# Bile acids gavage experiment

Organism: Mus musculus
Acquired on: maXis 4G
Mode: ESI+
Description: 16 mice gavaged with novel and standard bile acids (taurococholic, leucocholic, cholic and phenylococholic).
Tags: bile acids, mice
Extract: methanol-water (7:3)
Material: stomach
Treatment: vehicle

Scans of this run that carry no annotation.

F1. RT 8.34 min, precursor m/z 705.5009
184.076:9 349.209:49 350.213:13 353.265:92 354.270:3 379.280:100 380.291:3

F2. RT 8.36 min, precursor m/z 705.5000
125.005:3 184.073:9 348.171:2 349.210:75 349.270:2 350.216:11 351.245:2 352.256:4 353.187:3 353.263:47 379.281:100 380.289:4

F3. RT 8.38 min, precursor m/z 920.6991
265.248:32 266.254:8 283.262:5 339.254:4 339.291:28 340.289:14 357.296:47 383.765:15 384.259:11 384.764:5 385.257:100 385.760:44 386.257:43 386.757:21 387.259:13 388.251:5 413.216:27 414.218:12 415.210:13 561.910:5 563.408:48 563.910:22 564.409:35 564.909:12 565.398:10 565.899:6 769.509:5 771.518:8

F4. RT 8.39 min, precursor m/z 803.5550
90.977:9 108.091:7 151.073:4 168.073:5 184.073:21 249.165:5 265.249:11 339.288:12 375.186:4 379.230:7 379.278:100 380.277:32 401.272:4 410.204:4 413.217:8 447.246:14 452.174:4

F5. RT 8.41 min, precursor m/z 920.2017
247.240:5 265.251:40 283.261:5 339.287:45 340.299:6 357.298:75 358.302:10 383.751:7 385.258:100 385.757:36 386.254:53 386.723:4 386.756:12 387.259:13 413.219:50 414.215:12 415.214:15 416.218:6 563.406:32 563.903:25 564.346:4 564.403:22 564.915:8 565.407:10 565.907:4 566.406:5 769.499:6 770.515:4

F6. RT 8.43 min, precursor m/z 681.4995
90.049:6 123.040:5 211.093:6 263.129:6 307.145:6 323.108:6 323.145:18 325.163:9 325.207:100 326.216:27 326.246:7 329.164:7 341.302:11 344.205:6 373.233:5

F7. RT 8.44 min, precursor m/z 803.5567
90.976:4 181.121:6 184.073:21 213.050:4 235.010:4 235.126:4 252.079:4 265.145:4 337.260:6 339.290:6 340.979:5 350.184:5 379.238:4 379.281:100 380.283:29 381.284:5 401.270:4 413.186:8 413.214:13 448.233:5 452.231:4 470.370:5

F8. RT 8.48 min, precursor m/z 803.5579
90.977:3 147.103:6 159.115:4 165.053:3 181.083:4 184.073:20 233.045:3 245.034:3 325.204:6 327.222:3 328.224:3 354.209:3 375.242:3 379.280:100 380.284:21 381.284:4 401.266:5 413.213:7 414.232:3 443.199:3 444.248:4 445.312:3 447.246:6 447.307:9 449.332:13 451.295:5 623.489:6 747.498:3

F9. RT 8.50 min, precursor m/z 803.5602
89.063:3 103.078:5 109.102:3 113.023:3 137.014:3 146.980:3 147.103:8 184.073:15 209.131:3 282.140:3 327.225:4 339.298:3 341.238:3 379.278:100 380.286:29 411.210:3 413.204:5 445.245:4 447.265:7 447.298:17 448.244:3 449.284:3 450.335:6 451.299:16 454.239:3 621.481:3 623.299:3 623.490:5

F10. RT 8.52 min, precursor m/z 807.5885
97.024:3 113.018:4 124.998:5 146.981:4 177.113:3 184.073:44 235.135:3 325.206:4 339.285:22 340.295:9 361.272:11 362.270:5 379.280:41 380.281:19 381.286:12 402.255:4 413.215:13 414.221:3 449.195:4 451.245:6 451.303:100 452.213:3 452.306:29 453.306:9 623.492:4 625.481:3 747.507:3 807.577:4

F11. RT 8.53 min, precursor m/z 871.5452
135.005:7 141.087:6 158.963:13 175.034:7 184.069:6 359.037:6 370.202:5 379.279:100 380.285:36 408.209:5 460.268:5 464.305:6

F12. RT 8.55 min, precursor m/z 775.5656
93.075:2 113.064:4 123.078:2 146.981:3 166.093:2 184.074:5 202.972:2 223.092:2 263.074:2 264.921:2 309.168:4 337.282:3 379.278:15 397.179:2 415.185:3 419.275:100 420.282:30 421.214:3 421.272:4 427.357:2 471.223:3

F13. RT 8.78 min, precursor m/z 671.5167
179.107:2 181.077:2 301.209:100 302.213:11 303.222:2 339.287:3 393.298:16 394.293:4 415.283:3

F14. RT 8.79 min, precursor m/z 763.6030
97.066:3 125.003:4 133.086:4 146.980:3 184.073:100 185.076:21 186.078:7 197.079:2 293.146:3 393.204:3 393.295:82 394.300:15 395.305:5 405.321:2 483.252:10 509.262:6 759.562:4

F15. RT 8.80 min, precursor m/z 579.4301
95.086:4 99.051:4 104.107:4 109.098:4 123.046:6 184.072:47 184.891:4 193.083:5 195.086:4 197.015:4 198.078:5 203.139:4 223.093:4 245.187:4 270.038:5 293.104:4 293.131:5 301.055:4 301.128:4 301.210:100 302.212:28 303.076:4 303.210:6 304.079:4 309.174:4 377.238:4 418.257:4 468.151:4

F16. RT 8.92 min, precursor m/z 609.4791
123.122:3 169.094:3 173.148:3 184.071:11 185.074:5 205.122:3 229.102:3 247.242:3 255.238:3 258.095:4 283.257:10 293.079:3 309.168:3 327.224:100 328.231:24 355.133:3 403.336:3 454.242:3 589.490:3

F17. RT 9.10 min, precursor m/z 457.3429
84.048:5 86.097:6 93.072:5 95.083:5 111.083:5 116.054:10 123.049:5 124.120:4 125.053:5 140.105:12 172.079:18 184.895:4 190.094:4 218.082:7 237.174:5 238.242:6 240.265:16 241.262:5 255.210:10 264.271:12 281.228:9 298.253:100 299.255:27 345.163:8 354.331:17 355.341:7 401.217:5 457.342:11

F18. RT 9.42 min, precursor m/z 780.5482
86.098:7 123.042:3 123.118:3 146.981:100 147.101:2 164.994:8 184.071:43 251.122:2 263.236:2 465.231:3 575.499:19 576.502:7 577.503:3 595.460:3 597.482:54 598.487:18 599.486:5 721.471:29 722.473:15 723.488:2 724.468:3 780.545:52

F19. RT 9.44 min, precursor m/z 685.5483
123.042:6 133.088:7 147.099:6 147.119:7 153.018:8 153.082:6 181.081:6 187.148:6 205.148:6 209.076:6 237.113:5 253.173:7 254.982:6 301.213:7 317.207:100 318.204:16 324.287:6 329.234:9 353.189:7 367.044:6 381.191:6 410.243:5 417.257:8 441.257:5 479.289:5 683.349:6 683.484:9 685.544:51

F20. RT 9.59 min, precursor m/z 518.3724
135.005:3 156.959:2 249.064:7 305.129:36 306.126:4 361.190:100 362.193:28 417.252:39 418.254:9 419.262:3 453.234:4 473.314:16 474.319:4

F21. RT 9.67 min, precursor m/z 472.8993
110.106:6 135.002:26 137.054:6 137.134:7 139.110:5 177.115:5 193.008:7 200.951:17 216.914:5 286.104:6 291.075:5 291.106:16 305.120:5 347.172:100 361.195:14 362.196:5 403.193:7 403.237:42 459.309:19 470.229:7

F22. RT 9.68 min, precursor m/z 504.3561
123.082:5 143.086:3 147.110:3 153.013:3 179.067:3 181.081:3 184.889:8 195.061:3 205.985:3 235.048:34 236.055:6 236.161:4 244.911:3 252.874:6 291.111:92 292.079:3 292.117:13 319.106:3 335.215:3 346.759:3 347.176:100 348.173:19 349.179:5 403.201:5 403.239:19 404.234:6 459.300:6 460.299:3

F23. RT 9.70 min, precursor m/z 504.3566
109.065:3 116.082:3 135.003:5 142.095:3 147.117:8 184.888:8 217.092:4 219.026:3 231.987:4 234.992:3 235.049:40 236.049:6 265.063:5 291.113:72 292.118:4 309.122:4 347.179:100 348.180:18 366.199:3 375.176:3 377.184:4 403.234:16 404.232:7 459.279:4 460.284:4

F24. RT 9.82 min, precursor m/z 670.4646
87.035:5 102.049:5 109.100:6 111.043:14 117.087:6 119.085:100 120.091:23 129.054:7 135.003:6 135.080:7 157.012:7 161.094:7 173.081:6 226.947:6 245.146:5 259.021:6 281.107:6 327.226:5 329.243:6 339.224:9 349.159:5 357.266:5 393.301:6 443.427:5 447.253:6 469.086:5 475.398:8 508.417:5

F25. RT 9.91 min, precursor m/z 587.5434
80.951:4 113.063:4 132.986:6 142.096:4 149.027:5 167.912:4 181.083:4 183.062:5 184.982:4 186.013:4 216.944:4 277.146:5 295.156:7 346.137:4 354.197:4 421.212:7 453.236:9 530.474:4 585.570:5 587.542:100

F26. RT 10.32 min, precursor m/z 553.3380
95.090:8 139.072:9 205.047:5 205.077:7 209.066:6 226.942:6 237.057:5 253.139:6 265.032:7 265.136:10 269.148:6 291.110:6 296.326:5 300.204:7 421.176:6 441.217:34 442.223:10 497.277:100 498.283:38 499.288:6 550.625:14 551.622:7

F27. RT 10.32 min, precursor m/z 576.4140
97.064:6 119.088:6 121.107:6 135.002:10 181.077:7 185.053:5 195.093:5 199.169:6 251.041:7 307.108:42 308.112:19 315.054:7 325.111:8 350.916:7 351.102:7 363.124:5 363.169:100 364.174:23 365.186:7 375.306:5 405.220:6 419.230:28 420.235:8 421.235:7 453.240:7 475.303:8 558.388:6 574.494:7

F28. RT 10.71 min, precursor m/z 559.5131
111.047:7 123.037:7 133.989:6 134.990:6 151.069:6 162.996:11 169.984:6 179.074:7 197.071:7 198.116:5 201.955:8 209.073:7 216.916:12 233.073:7 235.134:16 237.107:6 284.985:6 292.137:7 299.065:7 305.121:5 319.055:7 343.174:5 351.179:8 354.192:5 375.202:5 557.495:8 559.514:100

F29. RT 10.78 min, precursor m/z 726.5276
95.089:5 111.045:10 119.087:100 120.089:16 129.050:8 161.012:6 189.048:6 197.082:5 226.956:6 249.112:5 307.155:6 311.253:9 329.254:7 335.155:5 364.236:6 369.189:8 397.176:5 401.212:7 409.183:6 413.329:6 453.224:10 455.260:6 543.375:6 685.355:5 685.438:32 686.435:17 686.590:6 687.443:6

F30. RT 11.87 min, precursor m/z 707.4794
87.984:5 143.044:5 165.086:5 192.026:7 210.990:5 221.111:8 226.958:5 231.068:6 251.122:5 265.105:5 265.133:6 281.105:5 309.207:5 335.225:5 337.265:7 365.130:6 369.182:6 439.194:5 453.233:7 495.277:5 496.272:6 551.329:24 607.391:18 639.412:8 639.487:100 640.500:63 641.497:16 664.448:5

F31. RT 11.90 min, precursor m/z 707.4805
158.960:2 159.042:2 164.069:2 181.088:2 195.065:2 233.045:2 251.169:2 263.907:3 269.146:2 279.118:2 337.272:6 359.255:3 360.254:3 377.257:3 439.203:2 447.202:2 495.274:7 496.269:2 551.321:6 607.393:5 608.403:2 639.427:4 639.490:100 640.499:55 641.458:4 641.498:11 663.450:5 664.472:3

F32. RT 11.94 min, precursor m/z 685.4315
123.039:3 139.078:3 152.045:3 179.116:4 180.070:3 193.115:3 223.091:4 246.065:3 252.146:4 278.187:3 291.162:3 293.132:3 305.144:3 317.204:9 319.209:3 325.960:3 329.161:3 350.316:3 364.222:3 367.121:3 597.473:3 683.366:3 683.430:3 683.544:3 685.429:100

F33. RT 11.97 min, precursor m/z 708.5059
123.040:6 169.045:5 175.079:6 207.097:5 225.113:5 226.947:5 237.104:6 251.120:8 277.128:5 319.108:5 359.265:5 385.174:5 439.192:9 495.262:52 496.268:12 551.322:86 552.329:27 607.392:100 608.388:46 609.403:15 639.491:62 640.429:5 640.501:27 641.499:16 642.512:9 663.455:57 664.446:27 665.451:17

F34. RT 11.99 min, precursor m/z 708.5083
109.056:2 132.986:2 193.081:2 361.269:2 383.139:3 425.216:2 439.198:13 495.208:4 495.261:75 496.264:22 497.266:6 551.325:100 552.326:35 553.333:7 607.389:87 608.389:39 609.393:6 610.400:3 639.502:23 640.504:7 641.518:3 663.450:36 664.450:19 665.460:8 666.472:3 668.362:2

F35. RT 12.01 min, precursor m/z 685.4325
317.203:1 685.432:100

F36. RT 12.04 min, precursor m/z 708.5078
439.200:11 440.206:3 495.262:70 496.266:23 497.268:3 551.324:100 552.328:30 553.332:7 607.386:88 608.389:33 609.396:8 639.492:4 663.450:54 664.455:29 665.454:6

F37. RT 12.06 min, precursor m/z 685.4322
685.430:100

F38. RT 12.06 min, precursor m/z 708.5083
439.197:7 495.261:57 496.266:18 497.268:3 551.324:88 552.326:31 553.334:6 607.386:100 608.389:41 609.395:9 663.450:76 664.453:38 665.457:9 708.506:3

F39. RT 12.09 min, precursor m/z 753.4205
86.095:5 89.120:6 123.041:9 137.060:7 195.103:6 209.073:7 223.082:6 265.108:7 341.160:5 490.224:7 551.345:10 607.412:7 608.384:8 685.433:100 686.428:50 687.433:8 709.375:11 710.381:7 712.384:7

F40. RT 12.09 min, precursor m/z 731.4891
193.085:2 269.125:3 295.152:3 305.136:2 336.194:3 560.506:5 665.539:2 685.399:4 685.449:5 686.436:79 687.305:5 687.438:100 688.443:32 688.898:2 689.423:2 705.432:5 729.624:3

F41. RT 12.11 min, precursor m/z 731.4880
90.976:3 123.032:3 191.032:7 225.105:5 241.048:3 305.233:3 307.094:3 339.140:3 369.126:4 386.173:3 409.269:3 431.270:3 505.338:3 551.340:3 618.971:3 665.569:5 685.423:4 686.358:4 686.433:82 687.440:100 688.444:36 690.902:4 691.186:3 728.467:4 729.388:5 729.448:3

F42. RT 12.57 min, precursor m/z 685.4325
102.130:4 104.991:4 165.050:4 181.078:4 205.105:4 209.066:6 209.118:4 222.118:5 237.108:4 251.123:7 293.130:4 295.147:5 319.219:5 323.178:4 342.035:4 352.222:3 357.167:4 412.194:4 582.434:3 615.486:36 616.494:24 617.505:10 629.295:4 685.428:100

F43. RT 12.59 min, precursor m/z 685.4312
111.010:3 137.051:4 153.052:3 167.063:3 169.081:4 181.082:6 183.060:5 195.084:3 225.097:3 235.089:4 237.110:4 265.113:4 267.116:5 281.132:4 293.168:3 309.169:6 311.132:4 313.023:3 322.119:4 579.273:3 609.376:4 615.492:65 616.498:25 618.501:7 682.330:5 683.374:3 685.432:100

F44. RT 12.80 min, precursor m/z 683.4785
122.068:6 177.085:6 197.080:6 237.112:11 237.149:7 239.083:9 277.153:6 307.115:6 313.265:12 323.140:7 338.126:7 340.173:5 381.190:7 397.177:7 495.275:8 615.444:19 615.491:100 616.411:6 616.500:36 617.508:11 618.493:8

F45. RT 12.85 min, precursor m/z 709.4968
137.052:3 138.063:2 191.100:4 193.086:3 209.084:2 278.121:2 281.109:3 293.184:3 307.190:3 309.132:2 309.163:3 337.268:7 381.177:3 423.244:3 425.214:2 439.180:2 440.211:3 495.259:7 509.311:2 551.324:9 552.317:3 607.385:10 608.386:5 641.429:4 641.505:100 642.509:28 643.512:8 663.436:3

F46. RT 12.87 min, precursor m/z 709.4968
90.980:3 197.075:4 221.107:4 238.112:5 253.106:5 295.159:3 303.221:5 325.273:3 335.181:4 343.210:3 359.248:7 361.267:4 362.261:3 367.164:5 378.269:5 463.351:3 495.262:15 514.907:3 551.327:12 552.326:5 553.345:3 607.383:10 632.300:3 641.507:100 642.509:42 643.515:14 663.444:8 664.463:3

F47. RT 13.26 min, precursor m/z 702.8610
90.976:3 158.963:14 226.950:100 227.953:3 294.941:4 362.928:12 430.921:8

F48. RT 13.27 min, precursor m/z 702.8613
90.978:3 158.963:18 226.951:100 227.954:4 228.953:2 294.936:8 362.926:16 430.909:8

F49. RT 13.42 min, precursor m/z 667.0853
119.056:3 204.118:4 212.944:3 240.896:3 326.975:4 418.875:3 475.989:4 539.955:4 539.999:11 622.029:100 623.027:17
